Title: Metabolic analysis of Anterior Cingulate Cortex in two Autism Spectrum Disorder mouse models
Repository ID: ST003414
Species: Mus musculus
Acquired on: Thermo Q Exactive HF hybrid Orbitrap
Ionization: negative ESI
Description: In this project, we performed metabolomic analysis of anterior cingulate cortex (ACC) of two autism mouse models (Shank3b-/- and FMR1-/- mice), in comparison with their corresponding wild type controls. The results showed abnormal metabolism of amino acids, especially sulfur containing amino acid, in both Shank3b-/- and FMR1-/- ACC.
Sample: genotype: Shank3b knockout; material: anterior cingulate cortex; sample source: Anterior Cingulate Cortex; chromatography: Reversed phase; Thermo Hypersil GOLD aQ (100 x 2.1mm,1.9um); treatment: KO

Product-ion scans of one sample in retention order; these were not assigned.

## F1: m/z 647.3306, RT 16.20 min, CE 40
	[70.0257, 30]
	[78.9593, 50]
	[152.9962, 47]
	[163.9166, 33]
	[255.2340, 100]
	[390.3723, 40]
	[647.3295, 93]

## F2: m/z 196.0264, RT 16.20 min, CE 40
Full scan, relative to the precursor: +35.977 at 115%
	[70.0090, 36]
	[73.0709, 42]
	[104.1363, 36]
	[132.0126, 79]
	[133.0099, 85]
	[176.0208, 100]

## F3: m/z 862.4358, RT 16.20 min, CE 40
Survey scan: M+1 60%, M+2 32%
	[74.9998, 51]
	[78.9593, 100]
	[402.7847, 53]
	[482.6887, 47]
	[570.8683, 47]
	[753.1832, 50]
	[815.5348, 59]

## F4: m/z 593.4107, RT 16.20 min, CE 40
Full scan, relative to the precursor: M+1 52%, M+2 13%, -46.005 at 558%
	[53.9449, 68]
	[302.2927, 100]
	[353.8536, 76]
	[401.9609, 65]
	[438.0144, 70]
	[451.5349, 76]
	[461.6725, 85]
	[488.0167, 75]

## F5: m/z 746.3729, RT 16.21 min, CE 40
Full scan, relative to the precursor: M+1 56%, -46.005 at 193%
	[59.9054, 9]
	[78.9592, 16]
	[188.1298, 11]
	[255.2339, 97]
	[256.2377, 67]
	[257.2387, 20]
	[281.2494, 100]
	[282.2529, 94]
	[283.2566, 23]
	[302.2952, 28]
	[502.0963, 21]
	[686.3547, 22]

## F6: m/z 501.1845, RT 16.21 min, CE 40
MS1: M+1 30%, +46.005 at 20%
	[157.0519, 20]
	[196.1446, 22]
	[302.2892, 100]
	[501.1813, 84]

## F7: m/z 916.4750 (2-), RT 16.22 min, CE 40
	[152.9959, 29]
	[255.2345, 42]
	[281.2500, 33]
	[290.0882, 34]
	[302.2833, 23]
	[302.3160, 15]
	[303.8437, 12]
	[357.0261, 13]
	[620.0496, 14]
	[673.4875, 17]
	[699.5068, 15]
	[755.4828, 29]
	[916.4646, 100]
	[1543.8524, 16]

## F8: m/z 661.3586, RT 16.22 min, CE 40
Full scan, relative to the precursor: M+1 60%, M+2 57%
	[193.1047, 29]
	[263.2487, 38]
	[302.2940, 100]
	[317.9789, 33]
	[330.2796, 38]

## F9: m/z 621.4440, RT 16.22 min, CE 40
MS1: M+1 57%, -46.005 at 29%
	[59.0139, 38]
	[76.0575, 25]
	[292.2990, 30]
	[302.2932, 100]
	[486.4438, 26]
	[572.6191, 32]

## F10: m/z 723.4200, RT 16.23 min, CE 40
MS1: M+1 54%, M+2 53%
	[215.0963, 20]
	[283.2637, 40]
	[297.8100, 19]
	[339.3172, 22]
	[395.2281, 20]
	[407.8289, 19]
	[479.1949, 100]

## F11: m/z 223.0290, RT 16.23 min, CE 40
	[74.9910, 10]
	[149.0096, 13]
	[177.9033, 4]
	[180.0862, 4]
	[223.0294, 100]

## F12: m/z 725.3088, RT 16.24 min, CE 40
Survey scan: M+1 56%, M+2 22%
	[71.0396, 24]
	[116.9291, 29]
	[117.9504, 28]
	[212.8425, 24]
	[218.1966, 25]
	[255.8692, 29]
	[294.9394, 26]
	[302.2897, 100]
	[337.4156, 28]
	[392.3686, 27]
	[407.0173, 25]
	[725.3076, 79]

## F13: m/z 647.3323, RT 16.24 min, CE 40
	[73.8752, 20]
	[78.9592, 34]
	[108.0638, 19]
	[165.1255, 20]
	[255.2339, 69]
	[302.2993, 100]
	[474.7720, 21]
	[477.1223, 21]
	[647.3297, 92]

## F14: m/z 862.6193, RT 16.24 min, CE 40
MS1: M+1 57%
	[78.9593, 56]
	[268.1529, 48]
	[281.2484, 88]
	[302.2737, 100]
	[302.3136, 94]
	[659.0270, 55]

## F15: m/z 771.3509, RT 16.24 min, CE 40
	[71.9765, 23]
	[78.9592, 100]
	[80.9663, 24]
	[115.9212, 34]
	[130.9436, 21]
	[137.8687, 21]
	[152.9965, 87]
	[192.9902, 23]
	[302.2703, 49]
	[302.3127, 58]
	[379.8014, 19]
	[495.0814, 26]
	[502.5636, 23]
	[761.0342, 21]

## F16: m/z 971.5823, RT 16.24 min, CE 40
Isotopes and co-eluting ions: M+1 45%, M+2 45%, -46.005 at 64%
	[97.8778, 28]
	[151.9943, 30]
	[302.2924, 28]
	[348.9422, 27]
	[491.3558, 29]
	[727.3082, 39]
	[771.9974, 29]
	[911.5609, 100]

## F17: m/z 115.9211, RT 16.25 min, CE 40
	[99.9261, 39]
	[115.9210, 100]

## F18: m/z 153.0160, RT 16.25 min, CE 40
	[78.9592, 7]
	[133.0097, 100]
	[153.0164, 17]

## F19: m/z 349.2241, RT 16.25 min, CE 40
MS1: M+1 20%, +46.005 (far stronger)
	[119.9859, 7]
	[121.0332, 11]
	[136.1384, 6]
	[302.2980, 9]
	[317.1981, 20]
	[333.1892, 8]
	[349.2245, 100]

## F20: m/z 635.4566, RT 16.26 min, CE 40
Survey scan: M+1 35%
	[59.0142, 100]
	[66.0731, 47]
	[293.0581, 52]
	[329.1539, 46]
	[381.3557, 52]
	[575.4368, 95]

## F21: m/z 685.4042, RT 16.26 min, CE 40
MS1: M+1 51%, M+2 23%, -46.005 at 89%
	[210.9570, 7]
	[291.1257, 4]
	[302.2729, 9]
	[302.3123, 10]
	[363.1502, 37]
	[381.1603, 100]
	[423.1183, 8]
	[441.1248, 11]
	[459.1372, 8]
	[623.4952, 4]
	[625.3811, 66]

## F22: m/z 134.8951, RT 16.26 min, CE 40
	[93.0353, 1]
	[99.9261, 5]
	[105.8828, 1]
	[120.9767, 1]
	[134.8951, 100]

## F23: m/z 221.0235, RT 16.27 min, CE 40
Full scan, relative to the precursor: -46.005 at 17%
	[89.0024, 11]
	[105.0008, 3]
	[203.2257, 4]
	[221.0239, 100]

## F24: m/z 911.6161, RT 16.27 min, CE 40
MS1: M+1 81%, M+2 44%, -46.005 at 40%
	[92.0223, 20]
	[100.0591, 21]
	[285.2106, 27]
	[302.2977, 100]
	[423.1176, 37]
	[516.6108, 21]
	[559.1977, 24]
	[584.7997, 24]
	[591.3468, 23]
	[607.3721, 50]
	[851.5933, 73]

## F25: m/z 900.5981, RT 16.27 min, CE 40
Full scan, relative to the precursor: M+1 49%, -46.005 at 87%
	[103.0831, 10]
	[141.0175, 100]
	[236.0033, 10]
	[302.2693, 12]
	[609.4809, 13]
	[710.6475, 14]

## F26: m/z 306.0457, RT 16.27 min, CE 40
	[69.9048, 83]
	[76.8785, 82]
	[100.0127, 96]
	[110.0986, 82]
	[128.0368, 85]
	[129.9058, 85]
	[288.0368, 100]

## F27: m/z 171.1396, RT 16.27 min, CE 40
	[167.9632, 11]
	[171.1394, 100]

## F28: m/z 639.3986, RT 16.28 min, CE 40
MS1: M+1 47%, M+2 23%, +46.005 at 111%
	[224.9718, 5]
	[363.1498, 37]
	[379.1448, 6]
	[395.1755, 100]
	[639.3978, 29]

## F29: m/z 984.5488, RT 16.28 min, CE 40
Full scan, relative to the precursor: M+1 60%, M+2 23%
	[73.0724, 11]
	[115.9211, 100]
	[116.9220, 16]
	[130.9449, 39]
	[131.9457, 9]

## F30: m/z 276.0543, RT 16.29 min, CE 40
	[80.9625, 25]
	[113.0793, 23]
	[130.0180, 58]
	[131.0141, 100]
	[144.0331, 34]
	[150.9201, 22]
	[243.9438, 32]
	[248.9869, 22]

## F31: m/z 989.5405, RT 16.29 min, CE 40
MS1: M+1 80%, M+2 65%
	[101.1407, 8]
	[197.7854, 8]
	[276.7565, 8]
	[296.3160, 8]
	[302.3026, 20]
	[316.0391, 8]
	[334.1595, 7]
	[345.9119, 8]
	[501.0934, 100]
	[607.7208, 7]
	[727.3016, 28]
	[745.3118, 23]
	[768.9888, 8]
	[966.3990, 8]

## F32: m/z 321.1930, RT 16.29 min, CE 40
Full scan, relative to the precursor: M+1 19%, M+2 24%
	[68.8935, 4]
	[76.9703, 48]
	[80.9190, 4]
	[81.9176, 4]
	[94.9810, 7]
	[116.0246, 4]
	[150.9894, 7]
	[152.9683, 6]
	[171.0439, 4]
	[302.2865, 15]
	[303.1819, 38]
	[305.1612, 10]
	[321.1927, 100]

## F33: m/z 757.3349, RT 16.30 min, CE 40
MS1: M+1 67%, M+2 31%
	[88.9934, 7]
	[115.9211, 100]
	[130.9448, 39]
	[152.9961, 11]
	[209.0222, 10]
	[302.2890, 22]
	[631.2250, 10]

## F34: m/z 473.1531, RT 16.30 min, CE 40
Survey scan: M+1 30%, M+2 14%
	[228.9304, 19]
	[270.9227, 9]
	[302.2908, 31]
	[423.1164, 12]
	[441.1226, 9]
	[455.1411, 8]
	[473.1526, 100]

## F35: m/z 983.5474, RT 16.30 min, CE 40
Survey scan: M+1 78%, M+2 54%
	[89.9906, 5]
	[111.0054, 5]
	[115.9211, 100]
	[130.9444, 29]
	[211.9032, 6]
	[302.2794, 6]
	[302.3139, 5]
	[309.9976, 5]
	[462.6640, 6]
	[733.1786, 6]
	[920.1800, 6]

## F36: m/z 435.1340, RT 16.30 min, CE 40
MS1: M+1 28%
	[124.1333, 37]
	[152.9949, 43]
	[243.1729, 37]
	[435.1295, 100]

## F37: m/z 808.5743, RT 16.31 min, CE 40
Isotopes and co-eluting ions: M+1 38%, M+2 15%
	[78.9593, 63]
	[164.0175, 22]
	[254.8546, 20]
	[255.2326, 100]
	[283.2652, 68]
	[285.2242, 29]
	[302.2658, 27]
	[302.3021, 72]
	[303.2314, 42]
	[317.2498, 50]
	[419.2570, 22]
	[723.7316, 31]
	[726.2759, 20]
	[808.5821, 24]

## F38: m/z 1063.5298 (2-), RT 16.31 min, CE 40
	[153.3923, 23]
	[216.1415, 25]
	[245.3321, 23]
	[290.0889, 70]
	[302.2966, 100]
	[317.3203, 24]
	[383.8318, 25]
	[385.4446, 27]
	[575.1306, 32]
	[819.3470, 31]
	[850.3846, 28]
	[917.9772, 61]
	[1544.8831, 41]
	[1545.8843, 44]

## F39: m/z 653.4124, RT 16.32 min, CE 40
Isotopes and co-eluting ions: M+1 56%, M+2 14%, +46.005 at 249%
	[302.2686, 19]
	[302.3018, 61]
	[312.0227, 19]
	[318.7532, 21]
	[409.1914, 100]
	[502.3123, 20]
	[603.2282, 21]
	[653.4083, 56]

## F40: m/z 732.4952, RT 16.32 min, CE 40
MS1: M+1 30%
	[78.9593, 89]
	[125.0014, 23]
	[255.2352, 100]
	[281.2484, 43]
	[467.6649, 21]

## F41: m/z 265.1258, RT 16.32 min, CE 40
	[131.0140, 18]
	[133.0096, 88]
	[221.0230, 26]
	[247.0196, 16]
	[265.1247, 100]

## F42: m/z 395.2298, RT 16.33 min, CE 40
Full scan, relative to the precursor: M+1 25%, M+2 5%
	[59.0140, 100]
	[302.3044, 14]
	[303.1797, 6]
	[335.2073, 10]
	[395.2307, 5]

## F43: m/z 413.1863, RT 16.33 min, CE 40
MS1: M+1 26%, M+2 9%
	[154.9482, 23]
	[168.9635, 100]
	[186.9743, 8]
	[302.2822, 9]
	[413.1865, 14]

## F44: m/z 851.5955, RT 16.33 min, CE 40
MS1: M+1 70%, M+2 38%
	[302.3073, 14]
	[363.1488, 23]
	[433.0390, 7]
	[437.1673, 18]
	[591.3364, 20]
	[607.3711, 100]
	[851.5944, 58]

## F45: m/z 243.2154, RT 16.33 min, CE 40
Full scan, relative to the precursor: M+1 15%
	[57.0627, 6]
	[142.9256, 20]
	[227.1845, 8]
	[243.2155, 100]

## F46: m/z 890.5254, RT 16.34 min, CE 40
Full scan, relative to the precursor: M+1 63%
	[115.9211, 100]
	[130.9446, 40]

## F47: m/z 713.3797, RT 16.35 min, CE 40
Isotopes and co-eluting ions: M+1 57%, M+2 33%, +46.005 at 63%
	[55.9607, 25]
	[64.0125, 25]
	[83.9798, 23]
	[104.8632, 24]
	[134.8748, 29]
	[302.3073, 100]
	[305.7066, 26]
	[402.8293, 26]
	[516.3265, 29]
	[548.1897, 27]
	[595.9959, 29]
	[713.3760, 97]

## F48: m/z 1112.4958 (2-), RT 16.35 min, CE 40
	[202.8819, 48]
	[224.4781, 61]
	[290.0885, 90]
	[1086.1788, 62]
	[1112.4858, 100]

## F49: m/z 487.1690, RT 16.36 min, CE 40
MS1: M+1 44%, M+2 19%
	[97.0717, 7]
	[228.9305, 8]
	[242.9486, 10]
	[284.9355, 17]
	[299.7740, 8]
	[302.2792, 17]
	[302.3161, 16]
	[423.1156, 18]
	[455.1402, 21]
	[487.1687, 100]

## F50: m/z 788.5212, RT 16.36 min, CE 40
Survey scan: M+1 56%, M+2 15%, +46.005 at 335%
	[59.0142, 13]
	[66.9814, 13]
	[78.9593, 78]
	[140.0106, 14]
	[152.9966, 17]
	[281.2493, 93]
	[283.2656, 37]
	[302.2674, 20]
	[302.3095, 40]
	[327.2330, 100]
	[419.2508, 22]
	[478.2948, 20]
	[701.5132, 22]
	[788.5193, 38]

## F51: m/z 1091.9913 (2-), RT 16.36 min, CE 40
	[154.0514, 5]
	[290.0886, 58]
	[291.0949, 8]
	[302.2685, 9]
	[302.3086, 11]
	[372.2250, 6]
	[638.1071, 15]
	[639.1055, 7]
	[981.4310, 8]
	[981.9404, 6]
	[1091.9888, 100]
	[1892.8649, 21]
	[1893.8588, 19]
	[1894.8407, 14]

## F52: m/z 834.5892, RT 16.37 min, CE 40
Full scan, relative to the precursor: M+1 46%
	[78.9593, 100]
	[96.9698, 7]
	[125.0013, 17]
	[152.9963, 56]
	[255.2337, 52]
	[281.2497, 56]
	[283.2651, 100]
	[327.2326, 6]
	[419.2579, 61]
	[437.2681, 18]
	[445.2711, 8]
	[463.2254, 9]
	[699.4987, 26]
	[747.4990, 45]

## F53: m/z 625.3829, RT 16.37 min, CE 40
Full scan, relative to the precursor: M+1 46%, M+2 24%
	[210.9560, 6]
	[363.1494, 32]
	[365.1278, 8]
	[381.1602, 100]
	[625.3821, 22]

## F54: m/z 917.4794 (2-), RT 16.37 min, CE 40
	[126.0570, 4]
	[138.0571, 3]
	[151.0458, 3]
	[154.0514, 5]
	[168.0804, 3]
	[193.7172, 3]
	[290.0892, 29]
	[302.2762, 9]
	[302.3154, 8]
	[581.1816, 5]
	[917.4785, 100]
	[1543.8402, 11]
	[1544.8522, 10]
	[1545.8677, 9]

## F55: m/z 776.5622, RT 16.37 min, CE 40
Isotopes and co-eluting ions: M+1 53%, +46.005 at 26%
	[61.9110, 26]
	[78.9593, 52]
	[177.8568, 26]
	[327.2337, 36]
	[331.2641, 100]
	[388.8462, 26]
	[534.4666, 28]
	[776.5688, 55]

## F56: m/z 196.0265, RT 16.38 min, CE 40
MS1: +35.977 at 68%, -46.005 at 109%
	[54.5395, 26]
	[132.0134, 100]
	[133.0092, 78]
	[176.0204, 58]

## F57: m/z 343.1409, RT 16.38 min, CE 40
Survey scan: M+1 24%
	[60.0526, 19]
	[99.9266, 32]
	[177.9033, 35]
	[284.7695, 23]
	[302.2992, 100]
	[343.1407, 89]

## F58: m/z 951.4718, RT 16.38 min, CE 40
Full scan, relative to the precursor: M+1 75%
	[71.0081, 43]
	[78.0468, 37]
	[78.9592, 100]
	[152.9958, 59]
	[163.0145, 46]
	[558.3942, 48]
	[951.4669, 78]

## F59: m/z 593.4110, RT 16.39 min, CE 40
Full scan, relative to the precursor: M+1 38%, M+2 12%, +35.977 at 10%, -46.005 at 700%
	[173.9970, 29]
	[302.3037, 100]
	[433.7838, 29]

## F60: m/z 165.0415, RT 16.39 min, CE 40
	[74.9910, 8]
	[145.0302, 26]
	[146.0287, 5]
	[149.0100, 100]
	[165.0411, 13]

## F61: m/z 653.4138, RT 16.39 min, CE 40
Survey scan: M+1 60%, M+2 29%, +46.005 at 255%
	[108.8514, 24]
	[132.9168, 22]
	[345.3063, 28]
	[403.3334, 23]
	[409.1909, 100]
	[653.4150, 67]

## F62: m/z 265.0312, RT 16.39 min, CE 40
	[64.9991, 19]
	[96.9604, 33]
	[131.0142, 22]
	[133.0096, 100]
	[202.9809, 20]
	[217.7983, 16]
	[265.0308, 20]

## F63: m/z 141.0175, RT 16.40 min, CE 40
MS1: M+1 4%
	[59.0139, 100]
	[70.9613, 12]
	[74.8804, 15]
	[92.1058, 14]
	[99.9251, 16]
	[104.9729, 15]

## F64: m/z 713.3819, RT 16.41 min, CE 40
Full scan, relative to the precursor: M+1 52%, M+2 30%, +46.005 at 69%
	[64.8866, 34]
	[87.8798, 37]
	[212.1339, 41]
	[713.3774, 100]

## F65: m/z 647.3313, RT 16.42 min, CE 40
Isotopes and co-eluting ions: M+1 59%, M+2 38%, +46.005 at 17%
	[78.9591, 28]
	[152.9951, 15]
	[182.1739, 15]
	[255.2326, 28]
	[302.2834, 56]
	[391.2245, 18]
	[582.0605, 17]
	[625.5942, 16]
	[647.3370, 100]

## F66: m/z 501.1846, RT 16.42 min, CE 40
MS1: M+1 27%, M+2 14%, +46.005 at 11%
	[230.1278, 26]
	[302.2973, 89]
	[501.1814, 100]

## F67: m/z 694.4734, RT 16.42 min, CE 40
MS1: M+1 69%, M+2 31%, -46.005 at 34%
	[67.0516, 74]
	[115.9216, 79]
	[191.9891, 76]
	[233.7915, 100]
	[497.8738, 81]
	[640.8518, 85]

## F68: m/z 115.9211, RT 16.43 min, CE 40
	[99.9261, 40]
	[115.9210, 100]

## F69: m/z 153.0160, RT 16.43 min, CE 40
	[78.9594, 5]
	[133.0096, 100]
	[134.0090, 5]
	[153.0158, 18]

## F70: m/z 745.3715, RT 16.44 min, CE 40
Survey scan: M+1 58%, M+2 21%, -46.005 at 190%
	[59.9143, 6]
	[78.9593, 27]
	[101.1317, 7]
	[255.2336, 100]
	[256.2375, 42]
	[281.2492, 96]
	[282.2521, 47]
	[313.7108, 7]
	[343.9791, 7]
	[501.0938, 28]
	[572.7169, 7]
	[685.3453, 36]

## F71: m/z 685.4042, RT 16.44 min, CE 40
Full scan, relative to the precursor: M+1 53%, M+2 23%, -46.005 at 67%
	[67.9865, 5]
	[73.0712, 5]
	[89.0663, 4]
	[91.1070, 4]
	[107.0747, 4]
	[194.8260, 4]
	[270.9212, 5]
	[363.1491, 34]
	[365.1273, 9]
	[381.1597, 100]
	[423.1134, 11]
	[441.1256, 14]
	[607.7761, 5]
	[625.3817, 47]

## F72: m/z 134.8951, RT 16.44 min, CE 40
	[64.9156, 1]
	[95.0698, 1]
	[99.9261, 6]
	[101.1324, 1]
	[120.9770, 2]
	[134.8951, 100]

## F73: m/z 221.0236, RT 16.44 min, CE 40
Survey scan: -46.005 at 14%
	[53.6400, 2]
	[75.3838, 3]
	[89.0024, 10]
	[111.3458, 3]
	[177.0176, 5]
	[221.0240, 100]

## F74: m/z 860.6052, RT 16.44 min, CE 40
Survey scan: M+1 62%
	[78.9593, 39]
	[125.0015, 26]
	[281.2498, 100]
	[302.3022, 51]
	[588.0454, 14]
	[699.4911, 11]
	[725.5129, 33]

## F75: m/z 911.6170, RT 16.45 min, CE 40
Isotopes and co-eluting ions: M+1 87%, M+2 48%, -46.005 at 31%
	[81.9879, 53]
	[182.2035, 46]
	[302.2891, 97]
	[558.9792, 61]
	[591.3367, 75]
	[783.9124, 63]
	[851.5917, 100]

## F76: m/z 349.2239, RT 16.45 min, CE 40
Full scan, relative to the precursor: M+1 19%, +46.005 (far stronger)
	[92.0585, 10]
	[149.1365, 12]
	[174.0771, 14]
	[193.0961, 14]
	[302.2807, 39]
	[302.3165, 24]
	[315.0798, 18]
	[317.1974, 22]
	[349.2249, 100]

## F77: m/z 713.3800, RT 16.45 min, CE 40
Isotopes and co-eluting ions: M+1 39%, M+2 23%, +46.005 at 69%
	[71.0178, 24]
	[162.9502, 27]
	[281.8773, 26]
	[302.2848, 100]
	[318.0997, 28]
	[346.8068, 31]
	[469.1601, 32]
	[664.4218, 28]
	[713.3729, 73]

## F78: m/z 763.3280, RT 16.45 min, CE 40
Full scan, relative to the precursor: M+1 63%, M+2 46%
	[101.1130, 15]
	[101.1379, 16]
	[123.1387, 14]
	[148.1967, 14]
	[172.9479, 16]
	[274.8817, 100]
	[302.2961, 65]
	[486.2277, 17]
	[501.0922, 48]
	[519.1076, 29]

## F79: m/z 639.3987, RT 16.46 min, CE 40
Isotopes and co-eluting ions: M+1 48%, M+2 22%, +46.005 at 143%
	[224.9714, 6]
	[363.1496, 37]
	[395.1756, 100]
	[639.3980, 27]

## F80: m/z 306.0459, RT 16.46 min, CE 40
	[90.9275, 45]
	[104.9000, 48]
	[174.0243, 70]
	[175.0220, 100]
	[176.1000, 43]
	[288.0358, 81]
	[302.2818, 91]

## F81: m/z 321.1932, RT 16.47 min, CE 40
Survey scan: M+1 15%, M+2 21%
	[57.0476, 7]
	[76.9702, 52]
	[83.0529, 6]
	[83.9452, 5]
	[94.9811, 14]
	[134.0915, 5]
	[150.9896, 13]
	[152.9690, 5]
	[302.2852, 11]
	[303.1816, 47]
	[305.1601, 7]
	[321.1926, 100]

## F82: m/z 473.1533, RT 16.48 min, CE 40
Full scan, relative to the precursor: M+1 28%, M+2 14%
	[228.9303, 20]
	[352.1590, 8]
	[423.1141, 16]
	[441.1320, 9]
	[455.1451, 11]
	[473.1528, 100]

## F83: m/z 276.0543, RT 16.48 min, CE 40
	[60.0694, 18]
	[130.0179, 100]
	[131.0145, 76]
	[135.9325, 17]
	[141.8516, 17]
	[144.0333, 20]
	[145.0301, 28]
	[232.0473, 30]
	[276.0538, 47]

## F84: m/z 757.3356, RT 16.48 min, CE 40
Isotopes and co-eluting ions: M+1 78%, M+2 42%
	[55.9439, 16]
	[73.0650, 17]
	[78.9594, 23]
	[115.9210, 100]
	[130.9449, 26]
	[172.9290, 18]
	[270.8188, 18]
	[289.3204, 19]
	[302.2780, 62]
	[453.2012, 18]
	[570.2214, 19]
	[579.8229, 20]
	[656.3669, 17]
	[671.7811, 20]

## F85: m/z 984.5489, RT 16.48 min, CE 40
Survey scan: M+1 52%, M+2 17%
	[115.9211, 100]
	[130.9448, 35]
	[198.0342, 14]
	[309.3422, 15]
	[614.9738, 19]

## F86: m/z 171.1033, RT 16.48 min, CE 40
	[140.8998, 33]
	[171.1035, 100]

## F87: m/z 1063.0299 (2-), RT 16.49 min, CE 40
	[182.8945, 19]
	[204.3170, 24]
	[264.2963, 20]
	[290.0877, 100]
	[302.2923, 93]
	[581.1829, 24]
	[871.4617, 21]
	[917.4720, 60]
	[917.9821, 55]
	[918.4832, 42]
	[1411.0541, 22]
	[1544.8536, 90]
	[1545.8741, 46]
	[1546.8516, 39]

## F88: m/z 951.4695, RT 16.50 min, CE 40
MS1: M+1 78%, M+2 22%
	[78.9593, 89]
	[99.8629, 17]
	[200.8035, 18]
	[226.0354, 19]
	[283.2647, 61]
	[302.2984, 99]
	[652.0731, 22]
	[951.4749, 100]

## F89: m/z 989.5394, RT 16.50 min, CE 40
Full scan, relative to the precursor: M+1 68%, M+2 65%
	[140.8649, 9]
	[172.9457, 11]
	[302.3067, 27]
	[498.8790, 9]
	[501.0921, 100]
	[505.0654, 12]
	[727.2997, 27]
	[745.3087, 35]
	[847.8715, 11]

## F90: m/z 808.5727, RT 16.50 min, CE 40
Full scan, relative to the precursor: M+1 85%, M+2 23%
	[78.9591, 38]
	[101.1361, 23]
	[255.2328, 57]
	[302.2856, 100]
	[586.7599, 22]

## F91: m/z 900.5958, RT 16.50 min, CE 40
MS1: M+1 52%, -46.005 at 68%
	[132.0185, 45]
	[141.0175, 100]
	[210.8829, 29]
	[227.7736, 33]
	[365.9316, 34]
	[423.0438, 34]
	[808.9682, 35]
